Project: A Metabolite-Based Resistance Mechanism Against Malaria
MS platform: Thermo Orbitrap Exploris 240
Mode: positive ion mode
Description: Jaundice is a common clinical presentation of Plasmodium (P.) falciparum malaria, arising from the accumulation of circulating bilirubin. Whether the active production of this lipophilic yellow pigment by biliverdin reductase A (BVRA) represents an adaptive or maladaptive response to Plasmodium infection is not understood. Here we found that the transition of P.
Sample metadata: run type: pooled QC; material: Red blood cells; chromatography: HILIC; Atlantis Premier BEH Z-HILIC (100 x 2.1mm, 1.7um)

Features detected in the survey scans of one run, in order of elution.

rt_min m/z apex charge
8.28 188.128 8.4e4 -
8.28 393.339 8.0e4 1
8.28 261.131 7.4e4 -
8.28 96.922 7.4e4 -
8.28 143.154 6.8e4 -
8.28 440.250 6.7e4 1
8.28 251.185 6.6e4 -
8.28 310.139 6.2e4 -
8.28 175.954 5.9e4 -
8.28 438.378 5.9e4 -
8.28 204.123 4.9e4 -
8.28 189.123 4.7e4 -
8.28 380.337 4.5e4 -
8.28 114.893 4.3e4 -
8.28 74.098 4.1e4 -
8.28 452.394 4.0e4 -
8.28 336.310 4.0e4 -
8.28 214.253 3.9e4 -
8.28 168.065 3.7e4 -
8.30 261.144 1.9e5 -
8.30 262.128 1.8e5 1
8.30 160.097 1.4e5 -
8.30 733.995 1.1e5 -
8.30 735.992 9.0e4 -
8.30 731.998 8.6e4 -
8.30 170.117 8.2e4 -
8.30 273.138 7.6e4 -
8.30 122.081 6.9e4 -
8.30 174.956 6.5e4 -
8.30 168.069 5.7e4 -
8.30 388.254 5.3e4 -
8.30 730.001 5.2e4 -
8.30 737.989 4.5e4 -
8.30 216.981 4.3e4 -
8.30 187.931 4.2e4 -
8.30 280.139 4.1e4 -
8.30 127.050 3.7e4 -
8.33 552.059 7.1e4 -
8.33 551.061 5.5e4 -
8.33 71.037 4.8e4 -
8.34 285.047 2.8e5 -
8.34 338.050 1.9e5 -
8.34 287.044 1.8e5 -
8.34 283.050 1.7e5 -
8.34 179.040 1.5e5 -
8.34 340.047 1.5e5 -
8.34 177.043 1.4e5 -
8.34 707.075 1.3e5 -
8.34 336.053 8.8e4 -
8.34 553.058 7.5e4 -
8.34 721.054 7.0e4 -
8.34 554.056 6.7e4 1
8.34 342.044 6.2e4 -
8.34 289.041 5.8e4 -
8.34 181.037 4.9e4 -
8.39 64.016 4.5e5 -
8.39 80.947 2.0e5 -
8.39 228.098 3.7e4 -
8.40 82.945 3.7e5 -
8.40 718.021 1.7e5 -
8.40 720.018 1.3e5 -
8.40 716.024 1.3e5 -
8.40 714.027 7.2e4 -
8.40 290.002 7.0e4 -
8.40 722.015 6.9e4 -
8.40 343.005 4.9e4 -
8.40 291.999 4.6e4 -
8.40 288.005 4.2e4 -
8.40 93.019 4.2e4 -
8.40 345.002 3.8e4 -
8.42 96.922 9.3e4 -
8.42 86.060 5.2e4 -
8.43 432.693 4.5e5 -
8.43 104.070 3.8e5 -
8.43 138.906 3.7e5 -
8.43 256.820 3.2e5 -
8.43 140.903 2.8e5 -
8.43 254.823 2.5e5 -
8.43 200.859 2.2e5 -
8.43 258.817 1.7e5 -
8.43 87.044 7.6e4 -
8.45 324.808 4.3e5 -
8.45 322.811 3.7e5 -
8.45 173.078 3.4e5 -
8.45 596.757 2.4e5 -
8.45 210.888 2.0e5 -
8.45 121.974 1.3e5 -
8.45 80.949 1.1e5 -
8.45 331.209 9.4e4 -
8.45 443.334 8.4e4 -
8.45 349.183 7.3e4 -
8.45 429.318 6.0e4 -
8.46 276.878 4.8e5 -
8.46 536.801 4.7e5 -
8.46 468.814 4.6e5 -
8.46 470.811 4.5e5 -
8.46 538.798 3.7e5 -
8.46 604.789 3.4e5 -
8.46 606.786 2.9e5 -
8.46 674.773 2.4e5 -
8.46 404.821 2.0e5 -
8.46 414.850 1.9e5 -
8.46 672.776 1.9e5 -
8.46 472.808 1.9e5 -
8.46 150.932 1.8e5 -
8.46 742.760 1.8e5 -
8.46 740.763 1.6e5 -
8.46 346.862 1.5e5 -
8.46 540.795 1.3e5 -
8.46 810.747 1.2e5 -
8.46 808.750 9.8e4 -
8.46 158.959 9.0e4 -
8.46 550.824 8.5e4 -
8.46 278.875 8.0e4 -
8.46 676.770 7.7e4 -
8.46 618.811 6.8e4 -
8.46 228.268 6.4e4 -
8.46 457.349 5.7e4 -
8.46 320.255 5.5e4 -
8.46 487.359 5.4e4 -
8.46 393.209 5.4e4 -
8.46 389.250 5.2e4 -
8.46 123.971 4.7e4 -
8.48 616.814 4.5e5 -
8.48 682.805 4.2e5 1
8.48 750.792 3.0e5 -
8.48 818.779 1.9e5 -
8.48 752.789 1.8e5 -
8.48 482.837 1.5e5 -
8.48 820.777 1.3e5 -
8.48 886.767 1.3e5 1
8.48 65.013 8.1e4 -
8.48 608.783 7.7e4 -
8.48 82.026 5.9e4 -
8.48 413.323 3.9e4 -
8.50 828.808 3.7e5 1
8.50 105.042 2.8e5 -
8.50 132.003 2.2e5 -
8.50 270.977 1.4e5 -
8.50 799.828 1.0e5 1
8.50 374.882 7.7e4 -
8.50 349.891 7.5e4 -
8.50 267.978 6.7e4 -
8.50 473.344 4.3e4 -
8.50 61.874 4.1e4 -
8.50 790.799 3.9e4 -
8.51 307.892 1.7e5 -
8.51 896.795 1.5e5 1
8.51 62.988 1.2e5 -
8.51 804.843 1.1e5 -
8.51 135.003 9.4e4 -
8.51 378.900 8.3e4 -
8.51 765.835 8.2e4 -
8.51 872.831 8.0e4 -
8.51 731.842 7.9e4 -
8.51 833.822 7.6e4 -
8.51 823.794 6.9e4 -
8.51 863.799 6.4e4 -
8.51 70.542 6.3e4 -
8.51 510.856 4.4e4 -
8.51 794.814 4.2e4 -
8.53 867.815 9.7e4 -
8.53 417.879 7.3e4 -
8.53 385.292 6.2e4 -
8.53 736.855 4.9e4 -
8.54 204.226 9.0e4 -
8.54 443.867 6.5e4 -
8.54 140.068 5.0e4 -
8.54 376.877 4.8e4 -
8.54 308.890 4.4e4 -
8.54 106.950 4.0e4 -
8.56 261.130 4.6e5 1
8.56 242.925 2.6e5 -
8.56 305.157 1.5e5 -
8.56 399.307 7.2e4 -
8.56 375.879 6.1e4 -
8.56 81.031 6.1e4 -
8.56 442.869 5.6e4 -
8.56 326.876 4.5e4 -
8.57 306.894 1.4e5 -
8.57 341.266 7.9e4 -
8.57 355.281 5.8e4 -
8.57 238.907 5.8e4 -
8.57 320.132 5.3e4 -
8.57 310.912 4.9e4 -
8.59 273.167 1.1e5 -
8.60 217.104 4.5e5 1
8.60 250.041 2.4e5 1
8.60 215.125 9.9e4 -
8.60 299.182 9.0e4 -
8.60 139.048 7.6e4 -
8.60 446.887 6.6e4 -
8.60 229.154 5.7e4 -
8.60 228.134 4.9e4 -
8.62 144.102 4.4e5 1
8.62 146.165 4.1e5 1
8.62 132.102 2.9e5 -
8.62 514.874 5.7e4 -
8.62 126.055 5.3e4 -
8.64 194.117 5.0e5 -
8.64 241.154 1.3e5 -
8.64 436.858 5.0e4 -
8.64 166.086 4.1e4 -
8.65 504.846 4.1e4 -
8.67 160.097 4.3e4 -
8.67 368.871 4.1e4 -
8.67 125.107 4.0e4 -
8.67 212.944 3.8e4 -
8.68 305.148 3.1e5 1
8.68 231.170 6.8e4 -
8.70 232.896 8.7e4 -
8.70 393.339 4.6e4 -
8.71 261.144 3.3e5 1
8.71 131.162 4.8e4 -
8.73 189.052 5.5e4 -
8.76 90.091 1.2e5 -
8.76 162.907 3.9e4 -
8.78 245.106 1.4e5 -
8.78 274.085 7.3e4 1
8.79 115.123 3.9e5 -
8.79 72.081 2.5e5 -
8.79 187.107 1.7e5 1
8.81 144.138 6.8e4 -
8.81 104.107 4.3e4 -
8.82 130.159 4.4e5 -
8.84 90.055 2.2e5 -
8.84 184.181 2.1e5 -
8.84 494.811 5.0e4 -
8.84 374.301 5.0e4 -
8.85 195.123 2.3e5 -
8.85 133.073 1.2e5 -
8.85 278.123 9.7e4 -
8.85 185.988 4.4e4 -
8.87 118.086 4.4e5 -
8.87 261.144 2.7e5 -
8.87 86.060 9.5e4 -
8.88 88.075 2.5e5 -
8.88 136.048 2.2e5 -
8.88 176.029 1.1e5 -
8.90 132.070 1.1e5 -
8.90 253.121 6.1e4 -
8.90 452.394 4.0e4 -
8.91 132.072 1.8e5 -
8.91 112.095 8.9e4 -
8.91 247.129 6.3e4 -
8.91 385.053 5.1e4 -
8.93 132.073 3.9e5 -
8.93 102.128 1.6e5 -
8.93 190.130 5.4e4 -
8.93 134.083 5.3e4 -
8.93 227.139 4.4e4 -
8.94 203.223 4.2e5 -
8.94 171.149 2.1e5 -
8.94 384.150 9.9e4 -
8.94 244.028 9.2e4 -
8.94 510.250 4.7e4 -
8.96 192.014 2.1e5 -
8.96 406.131 2.0e5 1
8.96 83.060 1.7e5 -
8.96 247.140 1.5e5 -
8.96 422.105 1.4e5 -
8.96 329.092 1.0e5 -
8.96 537.201 6.9e4 -
8.96 512.415 4.7e4 -
8.96 345.065 4.2e4 -
8.96 312.015 3.9e4 -
8.96 260.171 3.7e4 -
8.97 132.082 1.2e5 -
8.97 249.155 1.2e5 -
8.97 277.104 9.5e4 -
8.97 141.993 4.6e4 -
8.99 143.154 9.4e4 -
8.99 144.065 5.4e4 -
8.99 255.983 4.8e4 -
8.99 232.002 4.0e4 -
9.00 307.110 4.0e5 1
9.00 438.179 3.7e5 1
9.00 432.171 2.4e5 1
9.00 569.248 1.9e5 1
9.00 678.335 1.3e5 -
9.00 525.284 1.3e5 -
9.00 582.202 1.1e5 -
9.00 451.132 9.9e4 -
9.00 234.999 7.6e4 -
9.00 460.161 7.5e4 -
9.00 301.102 6.6e4 -
9.00 286.125 6.3e4 -
9.00 234.002 5.4e4 -
9.00 516.122 5.2e4 -
9.00 171.029 4.9e4 -
9.00 214.253 4.8e4 -
9.00 80.049 4.7e4 -
9.00 299.026 4.6e4 -
9.00 298.981 4.4e4 -
9.00 260.002 4.2e4 -
9.00 363.071 4.0e4 -
9.00 300.023 3.9e4 -
9.02 152.022 2.3e5 -
9.02 342.045 2.0e5 -
9.02 94.062 1.8e5 -
9.02 264.143 1.5e5 -
9.02 473.114 1.2e5 1
9.02 323.084 1.0e5 -
9.02 616.175 1.0e5 1
9.02 604.184 9.5e4 -
9.02 454.153 8.2e4 -
9.02 358.019 7.8e4 -
9.02 700.317 7.3e4 -
9.02 256.981 7.3e4 -
9.02 356.196 6.3e4 -
9.02 320.063 5.8e4 -
9.02 341.047 5.4e4 -
9.02 562.162 5.2e4 -
9.02 563.240 5.1e4 -
9.02 155.055 4.7e4 -
9.02 210.112 4.2e4 -
9.02 626.166 4.2e4 -
9.02 279.093 4.1e4 -
9.04 509.247 3.0e5 -
9.04 144.957 1.3e5 -
9.04 233.078 7.5e4 -
9.04 162.967 4.4e4 -
9.04 204.226 4.3e4 -
9.05 378.178 1.3e5 -
9.05 253.263 5.6e4 -
9.05 188.978 4.6e4 -
9.05 191.980 3.9e4 -
9.07 114.066 4.5e5 -
9.07 400.159 6.1e4 -
9.07 74.098 5.6e4 -
9.07 344.146 5.3e4 -
9.07 218.186 4.9e4 -
9.07 134.019 4.1e4 -
9.08 336.310 4.7e4 -
9.08 192.123 4.4e4 -
9.10 247.108 3.0e5 1
9.10 425.166 3.9e4 -
9.11 317.145 4.0e4 -
9.13 190.979 5.5e4 -
9.14 89.107 4.1e4 -
9.16 311.026 3.8e4 -
9.18 115.123 4.2e5 -
9.18 169.986 1.8e5 -
9.18 185.959 8.5e4 -
9.18 122.081 7.8e4 -
9.19 124.079 2.6e5 -
9.19 221.990 5.0e4 -
9.19 204.123 3.7e4 -
9.21 129.066 4.4e5 1
9.21 164.029 1.7e5 -
9.21 162.112 1.3e5 -
9.21 102.055 1.2e5 -
9.21 180.003 1.1e5 -
9.21 368.219 9.6e4 -
9.21 217.129 7.3e4 -
9.21 352.245 5.8e4 -
9.21 250.177 4.6e4 -
9.21 168.043 4.3e4 -
9.21 243.972 3.8e4 -
9.24 217.118 1.4e5 1
9.24 116.107 9.2e4 -
9.24 157.133 8.0e4 -
9.24 158.961 5.2e4 -
9.24 708.510 4.9e4 1
9.24 125.071 4.9e4 -
9.25 375.321 1.2e5 -
9.25 393.339 7.5e4 -
9.25 156.149 7.5e4 -
9.25 273.138 6.3e4 -
9.25 162.907 5.5e4 -
9.27 374.301 6.6e4 -
9.27 118.122 5.6e4 -
9.27 134.117 4.7e4 -
9.30 251.185 7.7e4 -
9.30 344.227 6.6e4 1
9.31 130.159 4.5e5 -
9.31 113.107 4.0e5 -
9.31 206.102 4.6e4 -
9.31 209.095 4.4e4 -
9.31 384.295 3.8e4 -
9.33 265.202 3.9e4 -
9.33 306.895 3.7e4 -
9.34 184.181 2.2e5 -
9.36 75.093 4.3e4 -
9.38 139.123 2.7e5 -
9.38 242.925 4.8e4 -
9.39 72.081 2.5e5 -
9.39 385.128 6.4e4 -
9.39 226.951 5.8e4 -
9.39 159.149 5.6e4 -
9.41 90.055 3.1e5 -
9.41 117.138 7.5e4 -
9.41 408.368 5.1e4 -
9.42 75.100 4.5e5 -
9.42 113.107 3.8e5 -
9.44 64.016 2.9e5 -
9.50 129.102 1.6e5 -
9.50 182.165 1.6e5 -
9.50 256.175 1.2e5 -
9.50 103.123 7.3e4 -
